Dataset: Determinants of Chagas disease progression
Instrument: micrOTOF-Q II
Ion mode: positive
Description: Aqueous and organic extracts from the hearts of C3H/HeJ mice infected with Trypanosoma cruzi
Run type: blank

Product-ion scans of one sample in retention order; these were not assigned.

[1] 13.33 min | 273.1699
Top (over 60%): 271.4313.

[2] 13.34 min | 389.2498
Mid (5 to 25%): 317.5240, 331.5383. High (25 to 60%): 289.4195, 287.4380, 288.4407, 385.6853. Top (over 60%): 387.6252.

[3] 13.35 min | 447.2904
Mid (5 to 25%): 444.7739, 217.2562. Top (over 60%): 445.7335.

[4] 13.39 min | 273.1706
Top (over 60%): 271.4243.

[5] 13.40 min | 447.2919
Mid (5 to 25%): 428.8331. Top (over 60%): 445.7365.

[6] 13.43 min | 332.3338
Mid (5 to 25%): 241.5145, 329.5219, 330.6476, 330.5116. High (25 to 60%): 91.1584. Top (over 60%): 240.5127.

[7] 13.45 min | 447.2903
Low (up to 5%): 444.7324. Top (over 60%): 445.7379.

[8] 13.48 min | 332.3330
Low (up to 5%): 330.5251. Mid (5 to 25%): 91.1592, 241.5172, 329.5199. Top (over 60%): 240.5122.

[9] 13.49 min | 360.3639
Low (up to 5%): 314.5164. Mid (5 to 25%): 313.5099, 269.5785, 357.6122, 358.6261, 255.4119, 271.4241, 275.3772. High (25 to 60%): 91.1589. Top (over 60%): 268.5677.

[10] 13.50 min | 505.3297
High (25 to 60%): 458.7329, 502.2980, 503.3330, 467.7536, 501.8253, 413.6691, 502.8976. Top (over 60%): 457.7362, 433.7015, 445.8958.

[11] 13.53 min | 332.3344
Mid (5 to 25%): 91.1600, 329.5162, 119.2092. Top (over 60%): 240.5114.

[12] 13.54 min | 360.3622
Low (up to 5%): 271.4214. Mid (5 to 25%): 313.5066, 357.6150, 303.4803. High (25 to 60%): 269.5738, 91.1587. Top (over 60%): 268.5681.

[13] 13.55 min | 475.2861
Mid (5 to 25%): 430.7098, 448.9164, 473.2538, 415.6732, 405.6551, 472.7818. High (25 to 60%): 473.7670. Top (over 60%): 429.7086.

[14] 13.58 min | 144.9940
Mid (5 to 25%): 104.0710, 134.1064, 106.0729. High (25 to 60%): 124.1009, 132.1053. Top (over 60%): 122.1004.

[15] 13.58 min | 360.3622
Mid (5 to 25%): 269.5747, 313.5147, 136.2577, 255.4167, 357.6228. High (25 to 60%): 91.1613. Top (over 60%): 268.5707.

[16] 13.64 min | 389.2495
Mid (5 to 25%): 289.3739, 287.4419, 317.5004. Top (over 60%): 387.6326.

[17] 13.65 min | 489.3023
High (25 to 60%): 486.9558, 443.6988. Top (over 60%): 487.2848, 429.7158, 486.7850, 442.1889.

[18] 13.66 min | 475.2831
Mid (5 to 25%): 430.7055, 473.2571, 472.7890. Top (over 60%): 429.7082.

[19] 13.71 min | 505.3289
High (25 to 60%): 501.8351, 457.7141. Top (over 60%): 505.3250.

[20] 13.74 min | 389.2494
Mid (5 to 25%): 287.4382, 341.5310, 386.7513, 121.2310. Top (over 60%): 387.6208.

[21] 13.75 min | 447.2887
Mid (5 to 25%): 431.1765, 444.7605. Top (over 60%): 445.7339.

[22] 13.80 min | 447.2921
Mid (5 to 25%): 345.5373, 278.3901, 279.3864. Top (over 60%): 445.7314, 277.3848.

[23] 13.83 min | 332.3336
Mid (5 to 25%): 241.5140, 329.5193, 100.2254, 330.5208, 330.6249, 219.1680, 92.1620. High (25 to 60%): 91.1609. Top (over 60%): 240.5127.

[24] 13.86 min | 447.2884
Mid (5 to 25%): 444.7698. Top (over 60%): 445.7383.

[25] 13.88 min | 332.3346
Mid (5 to 25%): 241.5195, 329.5133. High (25 to 60%): 91.1597. Top (over 60%): 240.5117.

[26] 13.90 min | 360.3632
Mid (5 to 25%): 269.5754, 92.1658, 313.5081, 255.4131, 358.6245, 357.5359, 314.5203, 319.4520. High (25 to 60%): 91.1582. Top (over 60%): 268.5698.

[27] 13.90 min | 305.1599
Top (over 60%): 212.4531, 303.4741.

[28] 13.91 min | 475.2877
High (25 to 60%): 430.7220, 431.7044. Top (over 60%): 473.7828, 429.7048.

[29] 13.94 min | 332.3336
Mid (5 to 25%): 241.5151, 329.5190, 100.2261. High (25 to 60%): 91.1602. Top (over 60%): 240.5127.

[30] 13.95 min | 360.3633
Mid (5 to 25%): 269.5801, 313.5171, 92.1662, 255.4134, 271.4244, 225.4164, 357.6048, 268.4087. High (25 to 60%): 91.1612. Top (over 60%): 268.5708.

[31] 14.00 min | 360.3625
Low (up to 5%): 358.7088. Mid (5 to 25%): 313.5159, 357.5981, 255.4181, 271.4112. High (25 to 60%): 91.1588, 269.5797. Top (over 60%): 268.5743.

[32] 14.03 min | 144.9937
Mid (5 to 25%): 104.0729, 106.0721, 134.1055, 123.1043. High (25 to 60%): 124.1010, 132.1066. Top (over 60%): 122.0993.

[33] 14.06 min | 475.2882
Mid (5 to 25%): 430.7031, 465.9576, 472.9537. High (25 to 60%): 473.7634, 472.7641. Top (over 60%): 429.7105.

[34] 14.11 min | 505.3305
High (25 to 60%): 433.6957. Top (over 60%): 505.3249, 457.7225, 476.1720, 430.7174.

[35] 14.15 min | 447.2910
Mid (5 to 25%): 443.7655, 271.3303. Top (over 60%): 445.7409.

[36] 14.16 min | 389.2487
Mid (5 to 25%): 233.3270, 317.5164, 343.5288, 287.4305. Top (over 60%): 387.6247.

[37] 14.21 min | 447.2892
Mid (5 to 25%): 444.8893, 402.6658. Top (over 60%): 445.7361.

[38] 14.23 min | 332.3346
Low (up to 5%): 259.4171. Mid (5 to 25%): 329.5214, 330.6482, 330.5299, 261.4052. High (25 to 60%): 241.5175, 91.1579. Top (over 60%): 240.5151.

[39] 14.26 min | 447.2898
Mid (5 to 25%): 444.7045, 445.4837. Top (over 60%): 445.7329.

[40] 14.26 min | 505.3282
High (25 to 60%): 502.8026, 458.7337, 502.2901. Top (over 60%): 505.3230, 457.7276.

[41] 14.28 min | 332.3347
Mid (5 to 25%): 329.5116, 241.5159, 259.4174, 330.5327, 242.5154. High (25 to 60%): 91.1578. Top (over 60%): 240.5113.

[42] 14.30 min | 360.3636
Mid (5 to 25%): 269.5740, 313.5138, 357.6104, 358.7319, 314.5207, 255.4162. High (25 to 60%): 91.1586. Top (over 60%): 268.5722.

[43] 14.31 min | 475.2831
Mid (5 to 25%): 473.2482. High (25 to 60%): 472.9561, 472.7612. Top (over 60%): 429.7117, 473.7760.

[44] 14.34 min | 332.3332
Low (up to 5%): 330.5291. Mid (5 to 25%): 241.5161, 329.5214, 92.1621. Top (over 60%): 240.5141, 91.1584.

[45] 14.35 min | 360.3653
Mid (5 to 25%): 269.5766, 313.5108, 92.1656, 357.6076, 289.4592, 341.5705. High (25 to 60%): 91.1596. Top (over 60%): 268.5722.

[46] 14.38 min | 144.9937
Mid (5 to 25%): 134.1065, 106.0748. High (25 to 60%): 124.1004, 132.1062, 104.0726. Top (over 60%): 122.0998.

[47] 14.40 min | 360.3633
Low (up to 5%): 314.5247. Mid (5 to 25%): 269.5758, 313.5136, 357.6111. High (25 to 60%): 91.1592. Top (over 60%): 268.5711.

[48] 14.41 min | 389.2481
Mid (5 to 25%): 287.4323, 386.6772, 331.5270. Top (over 60%): 387.6197.

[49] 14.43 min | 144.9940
Low (up to 5%): 133.1114. Mid (5 to 25%): 106.0752, 134.1000. High (25 to 60%): 132.1046, 124.1005, 104.0719. Top (over 60%): 122.0999.

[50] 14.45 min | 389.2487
Mid (5 to 25%): 317.5133, 215.3376. High (25 to 60%): 345.5307. Top (over 60%): 387.6233.

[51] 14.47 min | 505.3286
High (25 to 60%): 501.7959. Top (over 60%): 502.8142, 457.7231.

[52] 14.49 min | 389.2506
Mid (5 to 25%): 287.4406. Top (over 60%): 387.6308.

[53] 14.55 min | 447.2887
Mid (5 to 25%): 401.6522, 444.7499. Top (over 60%): 445.7265.

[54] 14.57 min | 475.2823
Mid (5 to 25%): 472.7478, 430.7018, 473.6523, 222.7919, 459.7431, 432.6864, 473.2625. Top (over 60%): 429.7101.

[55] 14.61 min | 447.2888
Mid (5 to 25%): 444.7668. Top (over 60%): 445.7339.

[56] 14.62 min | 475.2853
Mid (5 to 25%): 473.2536, 472.9058. High (25 to 60%): 430.7061, 473.7612. Top (over 60%): 429.7007.

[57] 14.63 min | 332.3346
Mid (5 to 25%): 329.5255, 255.4202. High (25 to 60%): 91.1595, 241.5139. Top (over 60%): 240.5111.

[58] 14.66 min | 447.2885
Mid (5 to 25%): 444.7373, 421.9023. Top (over 60%): 445.7254.

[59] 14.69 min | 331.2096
Mid (5 to 25%): 273.2255. Top (over 60%): 91.0846, 329.2535.

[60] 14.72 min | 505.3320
Low (up to 5%): 287.2062, 339.1889, 457.3520. Mid (5 to 25%): 403.3008. High (25 to 60%): 337.1966. Top (over 60%): 503.4286.

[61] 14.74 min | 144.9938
Low (up to 5%): 105.9986. Mid (5 to 25%): 133.9960, 123.0036. High (25 to 60%): 123.9997, 103.9888, 131.9994. Top (over 60%): 122.0022.

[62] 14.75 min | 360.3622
Mid (5 to 25%): 314.2717, 357.3240. High (25 to 60%): 313.2555. Top (over 60%): 91.0872.

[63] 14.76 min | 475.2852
Mid (5 to 25%): 371.3035, 405.2845, 293.1591, 472.5764, 472.4789, 472.3738, 321.1908. High (25 to 60%): 473.3806, 430.3676. Top (over 60%): 429.3611.

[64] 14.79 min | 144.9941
Mid (5 to 25%): 132.1049, 104.0729, 106.0726, 134.1073. High (25 to 60%): 124.0992. Top (over 60%): 122.0994.

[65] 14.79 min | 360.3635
Low (up to 5%): 255.4013. Mid (5 to 25%): 269.5730, 91.1604, 313.5118, 357.6359. Top (over 60%): 268.5705.

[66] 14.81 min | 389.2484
Mid (5 to 25%): 331.5410, 343.5466. Top (over 60%): 387.6164.

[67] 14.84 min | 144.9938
Low (up to 5%): 105.0775. Mid (5 to 25%): 104.0731, 106.0724, 134.1021. High (25 to 60%): 132.1038, 124.0997. Top (over 60%): 122.0998.

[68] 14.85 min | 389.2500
Mid (5 to 25%): 287.4269, 313.5092, 345.5316, 317.5114, 386.6714. Top (over 60%): 387.6227.

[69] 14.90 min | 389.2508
Mid (5 to 25%): 273.4500. High (25 to 60%): 287.4337. Top (over 60%): 387.6310.

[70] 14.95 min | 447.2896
Mid (5 to 25%): 444.6736. Top (over 60%): 445.7386.

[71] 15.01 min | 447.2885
Mid (5 to 25%): 444.7901, 49.9350. Top (over 60%): 445.7371.

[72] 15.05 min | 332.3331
Low (up to 5%): 168.0611. Mid (5 to 25%): 329.5176, 241.5169, 330.7668. High (25 to 60%): 91.1596. Top (over 60%): 240.5126.

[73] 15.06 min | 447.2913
Mid (5 to 25%): 444.7744. Top (over 60%): 445.7299.

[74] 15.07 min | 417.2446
Low (up to 5%): 155.2306. Mid (5 to 25%): 359.5770, 372.6090, 369.5867. High (25 to 60%): 371.6070. Top (over 60%): 415.7126.

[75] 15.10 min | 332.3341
Mid (5 to 25%): 241.5237, 91.1591, 329.5180, 330.5408. Top (over 60%): 240.5141.

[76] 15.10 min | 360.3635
Low (up to 5%): 314.5199. Mid (5 to 25%): 269.5815, 255.4215, 92.1664, 357.6137, 358.6083, 315.5045. High (25 to 60%): 91.1584, 313.5154. Top (over 60%): 268.5714.

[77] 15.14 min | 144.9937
Mid (5 to 25%): 134.1051. High (25 to 60%): 132.1060, 124.1013, 104.0737. Top (over 60%): 122.0991.

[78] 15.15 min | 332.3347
Mid (5 to 25%): 329.5250, 255.4147, 330.6643, 240.6102. High (25 to 60%): 91.1588, 241.5171. Top (over 60%): 240.5132.

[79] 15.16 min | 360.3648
Low (up to 5%): 357.5812. Mid (5 to 25%): 269.5762, 91.1580, 313.5114, 213.3353, 358.7069. Top (over 60%): 268.5697.

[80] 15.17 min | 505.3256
High (25 to 60%): 502.9322, 498.6974, 471.1929, 502.8343. Top (over 60%): 505.3327.

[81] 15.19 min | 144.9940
Low (up to 5%): 123.1043. Mid (5 to 25%): 104.0714, 134.1035, 106.0718. High (25 to 60%): 124.0993, 132.1056. Top (over 60%): 122.0986.

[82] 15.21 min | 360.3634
Mid (5 to 25%): 313.5072, 289.4546, 358.6248, 357.6117, 314.5089, 255.4095. High (25 to 60%): 269.5700, 91.1584. Top (over 60%): 268.5717.

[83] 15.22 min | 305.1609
High (25 to 60%): 212.4579. Top (over 60%): 303.4681, 91.1595.

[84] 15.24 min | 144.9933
Mid (5 to 25%): 132.1055, 134.1042, 106.0715, 123.1041. High (25 to 60%): 124.1001, 104.0732. Top (over 60%): 122.1001.

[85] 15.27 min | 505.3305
Mid (5 to 25%): 502.8012, 505.3312, 413.6680, 502.3223, 503.3007, 457.7256, 487.4115. Top (over 60%): 503.8231.

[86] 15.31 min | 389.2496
Mid (5 to 25%): 331.5340. High (25 to 60%): 287.4399. Top (over 60%): 387.6231.

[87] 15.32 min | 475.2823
Mid (5 to 25%): 473.7802, 472.9399. High (25 to 60%): 430.7085. Top (over 60%): 429.7058.

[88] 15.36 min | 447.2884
Mid (5 to 25%): 345.5351, 278.3937, 273.4108, 274.4489. High (25 to 60%): 277.3904. Top (over 60%): 445.7214.

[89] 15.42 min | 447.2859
Mid (5 to 25%): 444.7563. Top (over 60%): 445.7320.

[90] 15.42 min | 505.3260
Mid (5 to 25%): 457.7188, 505.3273, 449.7173, 502.8489, 462.7881. Top (over 60%): 503.8243.

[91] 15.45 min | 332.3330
Mid (5 to 25%): 241.5173, 259.4231, 330.5258, 329.5206. High (25 to 60%): 91.1580. Top (over 60%): 240.5124.

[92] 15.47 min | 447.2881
Top (over 60%): 445.7199.

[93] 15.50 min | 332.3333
Mid (5 to 25%): 330.5253, 329.5210, 241.5145, 330.6404, 261.3863. Top (over 60%): 240.5130, 91.1574.

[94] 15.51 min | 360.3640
Mid (5 to 25%): 91.1569, 269.5761, 314.5114, 255.4114, 258.4885, 277.4018. High (25 to 60%): 313.5079. Top (over 60%): 268.5682.

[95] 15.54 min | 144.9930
Mid (5 to 25%): 104.0719, 134.1025, 123.1058, 106.0780. High (25 to 60%): 124.1007, 132.1056. Top (over 60%): 122.0988.

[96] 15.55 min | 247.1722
Low (up to 5%): 150.2240. Mid (5 to 25%): 107.1797, 125.2259. High (25 to 60%): 148.2440. Top (over 60%): 124.2225.

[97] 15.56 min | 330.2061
Mid (5 to 25%): 166.2775, 207.3319, 255.4264. High (25 to 60%): 148.2416, 91.1572, 231.3643. Top (over 60%): 240.5077, 165.2870, 124.2242, 230.3730.

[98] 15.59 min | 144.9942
Mid (5 to 25%): 104.0467, 132.0705, 134.0708, 106.0445. High (25 to 60%): 124.0705. Top (over 60%): 122.0691.

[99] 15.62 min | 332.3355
Mid (5 to 25%): 165.2441, 124.1928, 231.3340, 272.3552, 263.4525, 223.2303, 241.4551, 133.9715. High (25 to 60%): 91.1390. Top (over 60%): 240.4554.

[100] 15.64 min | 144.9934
Low (up to 5%): 123.0089. Mid (5 to 25%): 103.9962, 134.0066. High (25 to 60%): 124.0091, 132.0079. Top (over 60%): 122.0084.
